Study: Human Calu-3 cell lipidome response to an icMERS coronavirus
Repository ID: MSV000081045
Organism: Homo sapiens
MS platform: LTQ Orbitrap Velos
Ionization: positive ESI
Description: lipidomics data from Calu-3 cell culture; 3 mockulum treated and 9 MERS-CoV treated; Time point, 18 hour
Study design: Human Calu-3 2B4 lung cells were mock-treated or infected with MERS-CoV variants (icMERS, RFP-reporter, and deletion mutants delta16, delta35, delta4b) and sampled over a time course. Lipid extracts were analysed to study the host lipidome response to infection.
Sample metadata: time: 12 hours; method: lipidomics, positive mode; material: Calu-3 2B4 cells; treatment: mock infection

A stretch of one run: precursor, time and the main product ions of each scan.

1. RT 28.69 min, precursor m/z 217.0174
Strong, over 20%: 155.042, 157.028, 157.896, 173.039, 175.195, 176.041, 199.111
Weak, up to 20%: 83.017, 111.144, 114.143, 131.069, 135.128, 156.001, 161.199, 171.147, 189.198, 198.135

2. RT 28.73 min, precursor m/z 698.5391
Strong, over 20%: 311.299, 681.530
Weak, up to 20%: 508.405, 642.400

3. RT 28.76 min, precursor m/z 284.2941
Strong, over 20%: 248.219, 249.230, 266.249, 267.252
Weak, up to 20%: 88.077, 102.115, 109.087, 116.090, 124.135, 128.097, 150.092, 172.172, 177.062, 200.256, 214.236, 227.273, 242.164, 247.305

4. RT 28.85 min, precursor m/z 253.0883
Strong, over 20%: 59.057, 193.036, 194.978, 210.969, 235.124, 236.259
Weak, up to 20%: 84.893, 123.119, 137.071, 151.087, 169.032, 174.960, 179.174, 196.210, 197.139, 207.170, 210.185, 217.126

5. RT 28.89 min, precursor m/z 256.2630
Strong, over 20%: 88.061, 220.225, 221.257, 238.259, 239.200
Weak, up to 20%: 102.097, 128.069, 135.088, 149.148, 170.164, 171.210, 172.203, 182.228, 186.161, 196.177, 200.208, 214.261, 219.234

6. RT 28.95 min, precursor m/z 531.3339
Strong, over 20%: 471.349, 513.299, 514.318, 522.277
Weak, up to 20%: 217.008, 337.394, 410.899, 412.833, 431.487, 446.050, 457.355, 473.403, 475.427, 485.678, 487.441, 495.497, 496.416, 503.429

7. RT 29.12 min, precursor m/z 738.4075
Strong, over 20%: 548.337, 549.363
Weak, up to 20%: 213.066, 530.389, 532.409, 720.462

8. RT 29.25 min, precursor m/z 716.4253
Strong, over 20%: 207.024, 410.161, 548.215, 604.322, 660.351
Weak, up to 20%: 191.123, 285.130, 341.294, 508.234, 510.064, 575.650, 631.184, 632.102, 658.001, 659.005, 672.487, 698.639, 699.587

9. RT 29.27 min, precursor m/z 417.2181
Strong, over 20%: 361.152
Weak, up to 20%: 305.113, 319.095, 363.188, 375.263, 399.396, 400.320

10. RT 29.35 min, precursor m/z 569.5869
Strong, over 20%: 284.295, 285.298, 286.302
Weak, up to 20%: 164.920, 184.889

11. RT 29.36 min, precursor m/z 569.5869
Strong, over 20%: 284.352, 285.331, 286.307

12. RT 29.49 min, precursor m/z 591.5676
Strong, over 20%: 306.259, 307.265, 308.265, 573.553, 574.470
Weak, up to 20%: 284.354, 321.320, 506.334, 507.252, 509.304, 510.257, 517.328, 519.046, 531.332, 533.255, 555.637

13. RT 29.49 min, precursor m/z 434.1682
Strong, over 20%: 237.079
Weak, up to 20%: 98.984, 109.101, 128.954, 163.061

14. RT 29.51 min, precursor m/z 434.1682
Strong, over 20%: 237.014, 385.102
Weak, up to 20%: 415.425, 417.270

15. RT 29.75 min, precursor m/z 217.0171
Strong, over 20%: 155.121, 157.028, 173.129, 199.056
Weak, up to 20%: 111.032, 114.139, 129.024, 131.085, 133.104, 147.117, 158.073, 175.081, 176.081, 189.123

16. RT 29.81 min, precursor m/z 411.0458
Strong, over 20%: 216.954, 338.265, 393.337
Weak, up to 20%: 320.309, 337.281, 339.378, 350.272, 351.184, 356.273, 392.349

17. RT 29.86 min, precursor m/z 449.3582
Strong, over 20%: 431.363, 449.356
Weak, up to 20%: 165.106, 295.249, 307.368, 321.297, 349.300, 365.037, 375.448, 389.344, 390.107, 391.313, 393.213, 403.405, 405.219, 407.222, 432.422, 433.332

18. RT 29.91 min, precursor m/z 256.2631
Strong, over 20%: 220.230, 221.268, 238.192, 239.192
Weak, up to 20%: 88.117, 102.118, 110.094, 116.118, 124.099, 158.115, 172.176, 182.184, 185.115, 196.170, 197.166, 199.234, 214.160, 219.251

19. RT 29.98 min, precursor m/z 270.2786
Strong, over 20%: 235.171, 252.229, 253.230, 270.276
Weak, up to 20%: 98.011, 100.098, 102.102, 112.035, 128.849, 142.140, 183.105, 187.974, 197.090, 206.971, 210.263, 228.125, 229.046, 234.227

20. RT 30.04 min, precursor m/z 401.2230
Strong, over 20%: 345.182
Weak, up to 20%: 300.324, 340.967, 346.150, 382.470, 383.339, 384.430

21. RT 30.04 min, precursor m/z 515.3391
Strong, over 20%: 403.203, 441.256, 459.266
Weak, up to 20%: 347.143, 385.194

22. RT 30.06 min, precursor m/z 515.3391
Strong, over 20%: 459.306
Weak, up to 20%: 441.382, 457.259, 496.720, 497.428, 498.459

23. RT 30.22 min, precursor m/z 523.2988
Strong, over 20%: 325.171, 401.192
Weak, up to 20%: 116.961, 193.031, 221.094, 247.045, 297.079, 309.218, 445.337, 505.427

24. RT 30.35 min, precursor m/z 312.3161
Strong, over 20%: 276.276, 277.265, 294.302, 295.286
Weak, up to 20%: 213.190, 227.210, 275.267

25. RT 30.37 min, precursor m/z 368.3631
Strong, over 20%: 340.344, 350.296
Weak, up to 20%: 295.337, 308.195, 309.278, 324.392, 326.286, 327.057, 333.305, 341.259, 351.328

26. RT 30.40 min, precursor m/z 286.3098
Strong, over 20%: 286.310
Weak, up to 20%: 268.300

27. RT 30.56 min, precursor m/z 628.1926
Strong, over 20%: 223.085, 341.366, 371.075, 445.155, 543.092, 569.546, 593.206, 610.676, 611.555
Weak, up to 20%: 353.097, 355.245, 372.076, 567.690, 568.507, 586.316, 587.118, 592.086, 609.610

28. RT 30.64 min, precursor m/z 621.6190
Strong, over 20%: 310.359, 311.330, 312.326
Weak, up to 20%: 561.661, 603.605, 604.569

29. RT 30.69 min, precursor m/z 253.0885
Strong, over 20%: 59.046, 192.956, 194.992, 196.156, 210.933, 235.127, 236.130
Weak, up to 20%: 97.102, 109.097, 139.055, 151.173, 168.972, 178.090, 179.153, 181.071, 197.111, 207.173, 217.178

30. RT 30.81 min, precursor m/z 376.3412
Strong, over 20%: 358.351, 359.395
Weak, up to 20%: 151.069, 165.045, 217.007, 219.176, 289.268, 292.208, 293.170, 302.198, 316.175, 317.074, 318.934, 320.284, 330.409, 333.195, 334.358, 360.346

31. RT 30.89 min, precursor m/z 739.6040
Strong, over 20%: 548.499, 549.358, 550.409, 641.679, 663.486, 665.711, 681.608, 696.523, 709.633, 721.740, 722.607
Weak, up to 20%: 654.446, 676.540, 679.584, 694.371, 695.461, 697.330, 720.965

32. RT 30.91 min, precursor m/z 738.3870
Strong, over 20%: 548.313, 695.416, 720.300
Weak, up to 20%: 380.703, 549.326, 597.548, 608.683, 622.872, 640.558, 661.631, 664.425, 678.390, 679.303, 681.329, 694.728, 702.388, 721.416, 722.333

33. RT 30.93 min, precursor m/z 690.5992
Strong, over 20%: 184.037, 381.194, 487.996, 575.812, 589.214, 606.322, 617.547, 630.498, 631.389, 632.452, 634.388, 655.643, 657.977, 672.686, 673.664
Weak, up to 20%: 571.379, 601.473, 633.409

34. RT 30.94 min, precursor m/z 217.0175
Strong, over 20%: 155.070, 217.018
Weak, up to 20%: 111.044, 114.091, 133.101, 157.097, 161.134, 173.081, 173.165, 175.984, 189.089, 192.174, 199.097

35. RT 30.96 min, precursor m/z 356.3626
Strong, over 20%: 266.999, 267.999, 268.997, 285.009, 286.010, 287.006, 295.300, 338.342
Weak, up to 20%: 212.220, 310.312

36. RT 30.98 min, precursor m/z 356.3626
Strong, over 20%: 267.108, 268.021, 338.293
Weak, up to 20%: 126.109, 210.129, 211.090, 269.103, 286.194, 287.062, 295.330, 296.297, 301.124, 310.367, 312.273, 315.182, 328.068, 339.414, 340.200

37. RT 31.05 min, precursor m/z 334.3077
Strong, over 20%: 299.346, 316.273, 317.355
Weak, up to 20%: 95.027, 109.077, 140.078, 149.008, 176.148, 177.191, 180.149, 190.159, 194.209, 236.186, 237.174, 246.228, 250.234, 274.260, 290.272

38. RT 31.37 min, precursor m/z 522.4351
Strong, over 20%: 505.443
Weak, up to 20%: 286.235, 462.205, 504.380

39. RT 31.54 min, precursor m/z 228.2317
Strong, over 20%: 88.119, 102.091, 128.121, 168.089, 186.139, 193.162, 210.213, 211.139
Weak, up to 20%: 95.018, 96.073, 99.041, 114.026, 130.107, 142.174, 146.928, 169.143, 174.138, 182.065

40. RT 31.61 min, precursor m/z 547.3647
Strong, over 20%: 487.339, 489.470, 529.399, 530.482
Weak, up to 20%: 353.227, 417.450, 421.373, 451.139, 462.276, 463.401, 465.446, 473.413, 475.434, 485.768, 488.289, 490.368, 503.425, 538.277

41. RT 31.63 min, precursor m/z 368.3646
Strong, over 20%: 297.209, 340.341, 350.376, 351.300
Weak, up to 20%: 308.233, 309.307, 310.238, 311.210, 315.164, 324.348, 332.344, 333.372

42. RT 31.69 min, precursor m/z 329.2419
Strong, over 20%: 251.107, 253.021, 255.148, 298.344, 311.235, 312.309
Weak, up to 20%: 137.067, 181.043, 183.098, 189.199, 195.090, 197.165, 209.231, 268.335, 269.248, 271.154, 273.183, 280.284

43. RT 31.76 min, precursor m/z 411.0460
Strong, over 20%: 217.018, 329.243
Weak, up to 20%: 104.992, 355.228

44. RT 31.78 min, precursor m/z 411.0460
Strong, over 20%: 217.008, 329.301
Weak, up to 20%: 217.804, 351.339, 355.277, 392.380, 393.312

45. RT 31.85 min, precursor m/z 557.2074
Strong, over 20%: 183.087, 357.400, 539.611, 540.269
Weak, up to 20%: 340.098, 363.157, 472.284, 481.250, 483.408, 497.420, 498.337, 499.337, 511.491, 521.680, 522.633, 538.532, 548.036

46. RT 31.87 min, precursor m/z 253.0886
Strong, over 20%: 108.926, 116.968, 138.128, 168.984, 195.036, 196.170, 229.923, 236.201
Weak, up to 20%: 108.102, 132.963, 139.112, 150.956, 178.158, 195.102, 207.171, 234.950, 235.167, 239.920

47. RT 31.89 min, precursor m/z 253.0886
Strong, over 20%: 59.072, 193.062, 194.989, 210.961, 235.190, 236.251
Weak, up to 20%: 123.039, 137.058, 138.043, 151.060, 155.126, 168.963, 175.030, 179.041, 196.171, 207.186, 209.058, 217.164

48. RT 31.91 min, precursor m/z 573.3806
Strong, over 20%: 513.394, 515.470, 554.575, 555.452, 556.396
Weak, up to 20%: 216.966, 266.982, 289.175, 379.400, 485.423, 487.556, 497.365, 527.716, 529.569, 531.477, 537.431, 541.456, 564.369

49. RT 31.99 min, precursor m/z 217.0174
Strong, over 20%: 154.960, 156.969, 172.949, 175.998, 199.038
Weak, up to 20%: 83.043, 110.949, 114.059, 115.092, 129.017, 158.013, 159.051, 170.138, 174.206, 175.194, 189.112, 198.116, 200.124

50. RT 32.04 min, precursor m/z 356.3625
Strong, over 20%: 267.976, 284.294, 286.011, 295.299, 300.328, 316.857, 326.342, 326.855, 338.342, 338.376
Weak, up to 20%: 90.055, 90.880, 105.999, 194.941, 226.258, 282.312

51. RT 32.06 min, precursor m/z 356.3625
Strong, over 20%: 338.362, 339.376
Weak, up to 20%: 84.930, 90.023, 103.014, 197.098, 268.199, 282.333, 284.325, 295.363, 296.295, 298.161, 311.377, 312.390, 314.345, 315.189, 320.360, 340.267

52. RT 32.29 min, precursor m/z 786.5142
Strong, over 20%: 183.966, 601.485, 727.629, 768.644
Weak, up to 20%: 433.504, 502.261, 503.139, 645.539, 662.609, 725.571, 726.562, 728.594, 730.591, 742.627, 743.639, 767.904, 769.520, 777.552

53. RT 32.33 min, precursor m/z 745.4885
Strong, over 20%: 184.073, 219.175
Weak, up to 20%: 96.006, 117.070, 164.921, 185.077, 193.102, 398.833, 430.106, 562.460, 745.484

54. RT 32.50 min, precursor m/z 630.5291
Strong, over 20%: 518.452, 519.422
Weak, up to 20%: 363.311, 475.429, 476.433, 477.457, 517.510

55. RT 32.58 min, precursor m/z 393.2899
Strong, over 20%: 113.052, 148.957, 149.954, 150.984, 279.154, 280.166, 281.151, 335.276, 375.312
Weak, up to 20%: 71.056, 72.094, 114.050, 167.045, 168.010, 169.068, 262.234, 263.109, 376.250

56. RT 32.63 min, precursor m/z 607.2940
Strong, over 20%: 217.018, 413.266
Weak, up to 20%: 95.085, 301.141, 495.264

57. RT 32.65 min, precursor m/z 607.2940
Strong, over 20%: 413.258
Weak, up to 20%: 216.922, 551.468, 589.526

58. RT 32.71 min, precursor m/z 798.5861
Strong, over 20%: 184.012, 591.662, 599.540, 613.680, 713.068, 714.226, 738.141, 739.699, 740.537, 741.974, 780.599, 781.471, 798.588
Weak, up to 20%: 207.961, 222.035, 435.390, 762.189, 763.672

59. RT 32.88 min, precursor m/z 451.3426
Strong, over 20%: 433.363
Weak, up to 20%: 137.090, 140.113, 149.145, 151.062, 193.199, 353.275, 363.362, 365.913, 366.953, 369.232, 377.316, 389.230, 391.263, 392.684, 395.289, 419.502, 442.308

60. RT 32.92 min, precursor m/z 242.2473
Strong, over 20%: 88.082, 102.110, 182.139, 200.220, 214.147, 224.107, 225.186
Weak, up to 20%: 138.957, 143.072, 180.112, 183.141, 184.029, 186.212, 189.105, 197.181, 201.223, 206.205, 207.197
